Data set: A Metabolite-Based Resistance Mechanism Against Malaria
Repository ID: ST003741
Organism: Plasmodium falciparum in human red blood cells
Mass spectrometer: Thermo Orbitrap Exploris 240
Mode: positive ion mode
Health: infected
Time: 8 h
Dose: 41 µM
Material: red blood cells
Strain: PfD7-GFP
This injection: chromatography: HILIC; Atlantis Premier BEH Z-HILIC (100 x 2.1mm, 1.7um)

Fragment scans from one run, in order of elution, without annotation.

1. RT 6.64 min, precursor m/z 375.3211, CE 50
- s, above 25% of base peak: 135.0892,251.5558,99.7548,222.4042,139.1513,250.4514,57.9181

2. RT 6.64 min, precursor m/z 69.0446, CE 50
- s, above 25% of base peak: 69.0447
- m, 5-25%: 52.3359,43.6142

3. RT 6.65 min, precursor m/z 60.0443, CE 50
- s, above 25% of base peak: 60.0444,43.0178
- w, below 5%: 42.0338

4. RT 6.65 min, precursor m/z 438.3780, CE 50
- s, above 25% of base peak: 300.2734,436.1286,375.1932,84.9222

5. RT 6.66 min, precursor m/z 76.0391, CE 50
- s, above 25% of base peak: 76.0392,60.5359

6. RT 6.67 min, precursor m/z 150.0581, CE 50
- s, above 25% of base peak: 56.0495,150.0557,61.0105,104.0527

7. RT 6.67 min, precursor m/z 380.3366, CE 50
- s, above 25% of base peak: 126.3988,51.1219,190.2972,219.6907,117.9477,198.4641,155.6683

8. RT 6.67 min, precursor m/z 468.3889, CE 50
- s, above 25% of base peak: 67.4175,383.4232,67.4777,325.4335

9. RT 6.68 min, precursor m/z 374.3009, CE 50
- s, above 25% of base peak: 123.3736,347.1866,192.3447,307.9397,52.2342,111.2496,101.6208

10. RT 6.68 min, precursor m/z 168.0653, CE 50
- s, above 25% of base peak: 168.0688,150.0555,88.0553,69.9818,60.9495

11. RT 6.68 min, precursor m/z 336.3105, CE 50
- s, above 25% of base peak: 295.8430,148.9434,95.9024,202.1745,149.1955,101.0993,256.3177,94.0983,250.8247,125.9573,89.0090,142.0210,112.0718,80.9581,263.8064,312.7701,140.0543,110.9988,79.8850,176.8276,224.8165,118.0752,304.9208,75.0881,237.9349,154.9761,130.0715,201.8191,276.3068,155.8532,149.8788,65.0812,54.9414,104.0130,260.1097,94.0566

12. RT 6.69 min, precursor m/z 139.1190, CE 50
- s, above 25% of base peak: 139.1229
- m, 5-25%: 92.1103,111.0919,70.0651

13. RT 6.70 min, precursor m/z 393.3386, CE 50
- s, above 25% of base peak: 322.2531,187.9940
- m, 5-25%: 136.0093,128.9105

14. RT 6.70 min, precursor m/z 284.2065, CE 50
- s, above 25% of base peak: 100.0337,127.7470,52.7338,67.1548,59.3713,214.7797,56.5467,51.0808

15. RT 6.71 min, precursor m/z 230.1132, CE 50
- s, above 25% of base peak: 70.0651,143.0903,71.0685,230.1136,142.0861,58.0652,60.0807

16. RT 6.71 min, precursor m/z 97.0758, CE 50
- s, above 25% of base peak: 97.0759
- m, 5-25%: 72.1384

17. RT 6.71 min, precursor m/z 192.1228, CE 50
- s, above 25% of base peak: 192.1241,49.8346

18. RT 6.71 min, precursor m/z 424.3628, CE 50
- s, above 25% of base peak: 57.7630,210.4115,62.6734,407.7643,118.3224

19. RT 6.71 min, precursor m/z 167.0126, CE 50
- s, above 25% of base peak: 84.9601,73.9232,58.0010

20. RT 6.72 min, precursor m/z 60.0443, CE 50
- s, above 25% of base peak: 60.0444,43.0178
- w, below 5%: 42.0337

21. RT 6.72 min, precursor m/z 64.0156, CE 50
- s, above 25% of base peak: 59.6950,50.8808

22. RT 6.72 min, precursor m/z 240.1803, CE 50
- s, above 25% of base peak: 136.8185,52.5490,170.0905

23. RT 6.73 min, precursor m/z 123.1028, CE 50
- s, above 25% of base peak: 76.0942
- m, 5-25%: 80.0494,59.0678

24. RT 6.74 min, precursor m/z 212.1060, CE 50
- s, above 25% of base peak: 168.0690,74.8688,91.6969,102.4929,73.6866,62.4862,89.3298

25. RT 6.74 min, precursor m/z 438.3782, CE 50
- s, above 25% of base peak: 73.3001,131.6505,50.8626,94.2880,55.7541,75.9527,221.8318,53.9361

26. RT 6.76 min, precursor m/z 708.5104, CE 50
- s, above 25% of base peak: 495.2689,551.3337,439.1995,383.1438,565.7328,514.1473,689.2043

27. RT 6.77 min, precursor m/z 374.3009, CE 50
- s, above 25% of base peak: 212.9453,82.6201,221.3294

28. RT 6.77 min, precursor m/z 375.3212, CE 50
- s, above 25% of base peak: 184.2064,255.1425,357.6718,110.9979

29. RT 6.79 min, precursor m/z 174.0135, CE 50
- s, above 25% of base peak: 77.7946,97.4661,68.0448,89.5126,48.6836,51.5587

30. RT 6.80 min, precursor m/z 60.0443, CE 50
- s, above 25% of base peak: 60.0443,43.0178
- w, below 5%: 42.0337

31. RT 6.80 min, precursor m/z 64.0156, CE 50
- s, above 25% of base peak: 58.4023,42.6718

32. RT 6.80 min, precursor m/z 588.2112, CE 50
- s, above 25% of base peak: 412.2869,123.9295,315.3879,78.5291,80.5687

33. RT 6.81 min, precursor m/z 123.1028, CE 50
- s, above 25% of base peak: 76.0941
- m, 5-25%: 59.0676
- w, below 5%: 123.1030

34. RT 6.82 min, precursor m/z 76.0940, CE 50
- s, above 25% of base peak: 76.0942,59.0676
- m, 5-25%: 60.0674,52.9177

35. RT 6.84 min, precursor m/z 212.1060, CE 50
- s, above 25% of base peak: 168.9696,168.0684,121.4437,145.9138,135.6754,60.3637

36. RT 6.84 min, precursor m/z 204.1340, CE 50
- s, above 25% of base peak: 80.0496,85.0284,56.0625

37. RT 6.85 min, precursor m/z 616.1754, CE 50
- s, above 25% of base peak: 616.1756,557.1625,498.1496,497.1424
- m, 5-25%: 483.1257,482.1183,468.1039
- w, below 5%: 496.1364

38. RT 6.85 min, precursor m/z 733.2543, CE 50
- s, above 25% of base peak: 616.1764,557.1647,498.1564,497.1435,564.5737,84.9682,491.1046,150.9888,361.8575,545.8541
- m, 5-25%: 190.8318

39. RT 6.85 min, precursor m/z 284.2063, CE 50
- s, above 25% of base peak: 80.1060,53.9020,138.0538,150.9504,150.9341

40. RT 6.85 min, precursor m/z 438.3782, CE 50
- s, above 25% of base peak: 89.0593,311.2646,93.2379,228.6522,310.6977
